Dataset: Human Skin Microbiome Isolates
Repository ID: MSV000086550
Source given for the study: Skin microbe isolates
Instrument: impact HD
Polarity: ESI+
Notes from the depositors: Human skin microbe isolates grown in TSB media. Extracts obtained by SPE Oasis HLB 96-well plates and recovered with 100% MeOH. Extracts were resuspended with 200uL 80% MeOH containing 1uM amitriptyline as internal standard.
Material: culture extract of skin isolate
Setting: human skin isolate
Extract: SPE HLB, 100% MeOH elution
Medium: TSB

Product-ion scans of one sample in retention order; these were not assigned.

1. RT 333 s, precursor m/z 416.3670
Ion m/z	Relative
416.368	6
298.270	22
297.266	100
285.255	2
284.252	16
283.250	88

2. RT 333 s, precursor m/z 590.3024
Ion m/z	Relative
547.284	5
511.343	3
510.351	3
312.287	22
311.283	100
244.069	4
164.104	2

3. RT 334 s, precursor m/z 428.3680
Ion m/z	Relative
428.373	9
311.287	14
310.272	29
309.268	100
130.976	11
121.075	8
99.013	18
84.046	18

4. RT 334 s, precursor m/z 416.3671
Ion m/z	Relative
416.368	7
299.274	3
298.271	24
297.267	89
285.258	3
284.254	21
283.250	100

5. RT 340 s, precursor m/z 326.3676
Ion m/z	Relative
326.367	100
187.203	5
186.201	36
184.186	5
120.053	2
94.987	2

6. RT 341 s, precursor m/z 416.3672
Ion m/z	Relative
416.367	16
312.287	24
311.283	100
251.031	3
150.088	8
133.079	6
132.076	75
114.063	9
88.043	5
70.030	2

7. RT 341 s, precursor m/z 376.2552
Ion m/z	Relative
376.256	11
249.148	3
185.111	7
171.095	4
160.096	6
159.093	53
157.077	9
146.080	18
145.076	100
143.061	2
133.076	2
131.060	19
130.051	3
129.044	5
120.061	6
119.058	73
117.042	29
115.026	2
86.027	21

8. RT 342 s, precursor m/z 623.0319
Ion m/z	Relative
623.031	86
558.015	34
541.006	8
540.003	100
478.985	4
477.984	40
475.989	24
457.980	8
455.982	20
415.966	13
413.970	15
393.964	26
353.946	5
351.950	10
333.938	4
331.943	14
329.948	5
291.925	5
289.931	8
269.922	6
125.965	5

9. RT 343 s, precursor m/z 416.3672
Ion m/z	Relative
416.366	18
312.286	28
311.283	100
283.250	3
251.032	4
150.089	5
133.079	4
132.076	68
114.064	6
88.043	6
70.030	3

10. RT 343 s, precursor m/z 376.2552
Ion m/z	Relative
376.255	5
289.179	3
249.148	3
190.104	2
185.112	8
173.111	4
171.095	5
160.097	11
159.093	42
157.078	5
148.986	2
146.079	8
145.077	100
143.058	5
133.078	3
131.058	19
130.977	2
130.051	3
129.043	3
120.060	7
119.058	65
117.042	26
116.034	2
105.039	2
93.038	2
91.023	6
86.026	12

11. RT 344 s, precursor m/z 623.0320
Ion m/z	Relative
623.031	81
558.016	32
541.006	9
540.004	100
478.982	4
477.985	42
475.990	23
457.979	7
455.984	21
415.967	16
413.971	15
395.960	5
393.963	25
373.955	4
353.947	4
351.952	10
333.939	5
331.944	11
329.947	4
311.937	4
309.940	4
291.926	4
290.914	4
289.932	7
269.924	5

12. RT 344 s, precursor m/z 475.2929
Ion m/z	Relative
419.224	3
365.166	2
364.167	13
363.163	49
308.102	13
307.097	80
252.035	17
251.032	100
174.994	3
147.093	4

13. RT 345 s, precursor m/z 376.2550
Ion m/z	Relative
249.146	3
204.153	5
185.110	3
173.110	3
171.092	3
160.098	8
159.094	33
157.077	9
146.080	20
145.076	100
143.059	5
133.077	5
131.059	16
129.044	3
120.060	7
119.058	86
117.042	20
116.033	4
115.028	3
105.042	3
86.028	18

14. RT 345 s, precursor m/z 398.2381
Ion m/z	Relative
398.237	100
340.345	12
297.261	13
283.247	14

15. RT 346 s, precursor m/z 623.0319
Ion m/z	Relative
623.031	81
558.014	35
541.006	11
540.003	100
478.983	4
477.985	38
475.989	23
457.979	6
455.983	21
415.967	15
413.971	15
395.957	5
393.964	22
373.957	4
353.946	5
351.952	10
333.938	4
331.943	14
329.948	4
309.940	4
291.926	4
290.915	4
289.931	7
287.934	5
269.924	4

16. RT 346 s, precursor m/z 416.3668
Ion m/z	Relative
416.366	15
313.290	3
312.286	25
311.283	100
150.087	8
133.079	4
132.076	78
114.063	14
88.043	6

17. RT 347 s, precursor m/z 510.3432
Ion m/z	Relative
337.220	8
327.126	7
312.286	15
311.284	100
283.247	6
256.249	13
244.145	6
183.127	7
136.050	7
133.061	6

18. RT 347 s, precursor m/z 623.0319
Ion m/z	Relative
623.031	83
558.014	36
541.005	9
540.004	100
477.986	39
475.989	25
457.980	8
455.983	21
415.966	13
413.970	15
395.959	5
393.963	26
373.954	5
353.947	5
352.935	4
351.951	9
333.940	4
331.942	14
329.947	4
291.926	4
290.914	6
289.931	8
287.936	4
274.919	4
269.924	5
125.964	5

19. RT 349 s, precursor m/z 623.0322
Ion m/z	Relative
623.032	84
559.016	4
558.015	33
541.006	10
540.004	100
477.985	39
475.989	22
457.978	6
455.983	20
415.966	15
413.970	13
395.958	5
393.964	23
373.956	5
353.948	5
351.951	8
331.944	13
329.947	4
290.914	4
289.930	7
287.934	4
125.965	5

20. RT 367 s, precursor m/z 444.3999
Ion m/z	Relative
444.398	11
326.306	3
325.297	3
313.294	2
312.288	22
311.283	100
84.050	2

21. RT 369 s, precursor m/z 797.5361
Ion m/z	Relative
797.526	13
793.499	3
625.520	9
604.536	11
603.536	12
515.274	4
231.148	4
198.956	3
195.982	5
194.983	100
184.057	3
176.968	3

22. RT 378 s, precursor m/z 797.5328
Ion m/z	Relative
797.534	23
795.505	5
626.526	4
625.519	5
604.543	11
603.539	21
461.265	4
441.301	3
441.240	4
339.276	3
265.239	3
231.154	3
196.987	3
195.989	6
194.984	100
176.968	5

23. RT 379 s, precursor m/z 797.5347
Ion m/z	Relative
797.535	15
643.525	4
625.515	6
605.540	4
604.533	5
603.536	10
280.148	3
265.239	3
198.955	7
194.983	100
184.052	2
176.970	2

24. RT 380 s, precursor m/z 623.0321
Ion m/z	Relative
623.032	81
559.016	4
558.015	31
541.006	9
540.004	100
478.980	4
477.986	38
475.989	22
457.978	5
455.982	20
415.966	14
413.971	15
395.958	5
393.963	24
373.956	4
353.947	5
352.936	4
351.950	9
333.940	5
331.943	12
329.948	5
290.915	4
289.931	8
287.934	4
269.924	5
125.964	4

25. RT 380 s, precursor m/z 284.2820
Ion m/z	Relative
284.283	100
172.145	2
144.113	2
135.090	2
130.095	2
116.079	5
102.060	8
97.069	3
93.036	3
88.044	13
83.051	2

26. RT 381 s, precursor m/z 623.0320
Ion m/z	Relative
623.031	73
558.015	34
541.005	8
540.003	100
477.985	39
475.990	26
457.979	7
455.982	22
415.966	13
413.971	17
395.960	4
393.963	27
391.968	4
373.956	5
353.946	5
352.936	4
351.951	10
333.941	4
331.944	14
329.948	5
311.937	4
309.940	4
291.926	5
290.915	5
289.930	8
287.935	5
269.923	6
125.964	5

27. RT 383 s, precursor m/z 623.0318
Ion m/z	Relative
623.031	82
558.015	34
541.006	8
540.004	100
477.986	36
475.990	23
457.979	7
455.983	20
415.966	13
413.971	15
395.960	4
393.962	20
373.956	4
353.944	6
351.951	8
331.944	11
329.948	4
291.926	4
290.916	4
289.930	6
287.935	4
269.923	5

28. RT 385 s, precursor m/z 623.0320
Ion m/z	Relative
623.031	82
558.015	33
541.005	9
540.003	100
478.983	4
477.986	39
475.989	22
457.978	6
455.982	19
415.967	15
413.971	15
395.960	4
393.964	22
373.955	4
353.946	5
352.936	4
351.952	9
333.941	4
331.944	13
329.950	4
311.936	3
291.925	5
290.915	4
289.930	8
287.934	4
269.923	4

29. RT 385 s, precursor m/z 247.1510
Ion m/z	Relative
189.093	5
165.090	9
154.052	9
153.042	5
148.063	27
125.065	10
124.060	100
120.054	14
107.031	8
82.912	4
70.029	6

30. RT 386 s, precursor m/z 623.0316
Ion m/z	Relative
623.032	80
558.015	35
541.007	9
540.004	100
477.985	41
475.989	27
457.980	7
455.983	24
415.966	15
413.971	15
395.957	4
393.963	27
391.967	3
373.956	5
353.947	5
351.950	11
333.939	5
331.943	15
329.948	5
311.936	5
309.940	4
291.926	4
290.916	6
289.929	7
287.935	5
269.923	5
248.965	4

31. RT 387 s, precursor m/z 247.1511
Ion m/z	Relative
245.113	3
165.091	8
154.051	6
148.063	23
125.064	4
124.059	100
120.054	11
107.030	9
103.026	4
83.026	6

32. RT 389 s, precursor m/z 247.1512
Ion m/z	Relative
206.122	4
165.091	7
154.050	13
148.063	43
125.060	7
124.059	100
120.053	22
107.030	7
103.023	4
98.030	5

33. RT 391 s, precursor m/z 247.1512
Ion m/z	Relative
165.090	7
154.049	10
148.062	39
124.060	100
120.052	12
107.030	4
98.028	8

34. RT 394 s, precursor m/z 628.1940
Ion m/z	Relative
625.035	9
429.081	8
372.093	7
371.096	11
361.018	9
360.020	17
359.019	27
358.059	7
357.060	26
356.062	42
355.061	100
341.007	7
301.047	7
300.050	21
299.050	59
297.069	8
286.997	7
285.996	17
284.997	52
281.039	13
266.982	8
226.027	7
225.025	33
224.046	20
223.046	51
167.033	10
149.019	9
73.012	8

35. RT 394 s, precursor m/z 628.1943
Ion m/z	Relative
625.037	9
429.084	8
373.074	6
371.094	12
361.017	7
360.021	7
359.019	27
357.060	24
356.061	41
355.060	100
341.009	6
301.051	9
300.051	28
299.050	62
286.999	6
285.999	15
284.997	56
282.037	6
281.035	21
266.985	15
227.007	6
226.025	9
225.026	38
224.046	16
223.046	63
167.033	11
149.021	6
73.012	17

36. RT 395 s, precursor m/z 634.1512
Ion m/z	Relative
634.149	100
631.460	7
373.086	5
361.018	9
359.061	8
358.060	13
357.061	22
356.071	9
303.042	5
302.048	5
301.045	12
300.053	11
286.994	14
269.990	5
267.989	6
226.030	7
225.033	7
224.048	12
223.048	12
167.033	6

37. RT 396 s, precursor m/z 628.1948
Ion m/z	Relative
625.036	9
429.084	11
373.074	5
372.094	5
371.092	13
360.019	9
359.019	24
357.060	18
356.061	37
355.062	100
341.009	8
303.008	8
301.045	9
300.049	12
299.050	57
286.993	10
285.997	18
284.996	46
281.038	21
266.985	18
227.019	7
226.024	7
225.026	34
224.046	15
223.047	56
167.033	10
149.021	12
73.012	8

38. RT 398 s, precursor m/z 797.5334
Ion m/z	Relative
797.531	15
795.400	3
794.517	3
626.517	5
625.522	4
605.538	4
604.531	6
603.536	11
441.231	2
198.957	2
195.988	2
194.983	100
176.971	3
121.072	2
81.036	2

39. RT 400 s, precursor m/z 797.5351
Ion m/z	Relative
797.532	12
626.516	4
625.517	4
605.543	5
604.550	6
603.535	16
515.274	3
195.986	5
194.982	100
184.053	2
176.968	3
163.986	3

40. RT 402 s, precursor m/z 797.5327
Ion m/z	Relative
797.535	13
795.517	3
625.523	6
605.541	5
604.529	4
603.536	11
515.275	3
459.246	2
198.958	4
195.988	6
194.983	100

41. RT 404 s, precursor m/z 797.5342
Ion m/z	Relative
797.530	17
794.492	3
625.513	7
605.544	3
604.532	7
603.531	10
441.241	4
414.271	3
413.262	9
195.985	5
194.982	100

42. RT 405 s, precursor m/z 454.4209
Ion m/z	Relative
452.224	6
436.405	18
409.420	15
408.418	23
271.305	34
270.303	100
268.285	22
185.115	14
184.110	62
166.100	28
138.103	43
121.073	8
93.042	6

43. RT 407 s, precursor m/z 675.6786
Ion m/z	Relative
340.338	3
339.335	28
338.331	100
322.307	7
321.304	29
304.298	6
303.294	15
254.230	3
226.199	4
212.183	4
170.132	3
163.126	4
156.115	5
153.104	3
149.108	7
142.097	4
139.085	3
135.090	6
128.080	4
125.068	4
123.089	4
121.073	5
114.063	4
111.088	5
109.072	4
97.070	6
95.054	4
83.053	4

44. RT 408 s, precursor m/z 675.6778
Ion m/z	Relative
339.335	28
338.331	100
322.309	7
321.305	29
304.297	7
303.292	17
254.235	4
240.217	4
226.199	4
184.149	4
170.131	4
163.124	5
153.106	3
149.109	7
142.097	5
139.087	4
135.090	8
128.080	5
125.105	5
125.068	5
123.089	4
121.073	6
114.062	6
111.088	6
109.072	4
97.070	7
95.054	5
83.053	5

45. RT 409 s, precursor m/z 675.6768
Ion m/z	Relative
339.331	23
338.332	100
321.305	32
304.296	5
303.294	11
282.262	7
244.113	5
177.144	6
163.125	9
156.122	6
149.111	8
142.097	5
137.106	7
135.091	13
125.108	6
109.071	11
100.045	5
95.053	7
85.068	5
83.053	5

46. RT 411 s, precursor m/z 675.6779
Ion m/z	Relative
339.334	24
338.332	100
322.309	8
321.304	40
304.295	5
303.293	15
282.267	4
268.248	4
254.233	3
226.203	3
191.161	4
177.143	4
170.130	3
163.125	5
149.107	8
142.099	4
135.090	7
128.078	5
123.089	3
121.074	5
114.062	5
111.088	4
111.055	4
109.071	5
100.044	6
97.071	11
95.055	4
83.053	5

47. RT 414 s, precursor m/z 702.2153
Ion m/z	Relative
431.081	7
430.083	9
429.082	25
373.083	6
372.093	9
371.092	24
361.016	11
360.021	19
359.020	43
357.059	24
356.061	37
355.061	100
341.006	15
301.045	6
300.050	12
299.050	51
297.070	10
286.998	5
285.999	7
284.998	38
281.039	12
266.985	10
225.027	20
224.047	14
223.046	46
167.033	11
149.021	5
73.012	7

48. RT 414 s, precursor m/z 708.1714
Ion m/z	Relative
708.171	100
432.083	7
431.080	7
373.087	6
372.093	5
371.089	5
362.017	8
361.015	8
360.024	8
359.063	6
359.022	10
358.059	14
357.060	25
356.061	16
355.062	10
302.048	7
301.047	16
300.052	9
299.052	9
286.994	7
285.997	6
284.994	8
282.037	5
268.979	5
225.043	5
224.047	6
223.047	11
167.037	5

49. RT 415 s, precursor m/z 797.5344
Ion m/z	Relative
797.535	22
625.517	5
605.550	2
604.535	3
603.534	12
515.267	4
285.808	2
265.240	3
196.990	3
195.988	4
194.983	100
176.970	2

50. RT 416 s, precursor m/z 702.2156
Ion m/z	Relative
430.086	10
429.083	20
373.084	7
372.092	8
371.094	22
361.018	8
360.020	12
359.019	50
358.055	6
357.058	23
356.061	39
355.061	100
341.007	14
301.046	8
300.049	17
299.050	50
297.070	11
285.995	10
284.996	29
283.033	5
281.036	8
266.983	7
225.026	25
224.048	10
223.046	39
167.033	13
149.022	8
73.012	8

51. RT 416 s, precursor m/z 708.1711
Ion m/z	Relative
708.168	100
537.480	7
432.081	4
431.085	4
430.080	4
373.092	6
363.021	4
362.017	9
361.016	13
359.023	7
358.061	14
357.058	23
356.063	24
355.060	21
343.003	4
302.048	4
301.047	14
300.049	10
299.050	11
286.994	7
286.001	5
283.035	5
268.983	4
227.023	8
225.042	6
224.048	5
223.045	11
91.025	6
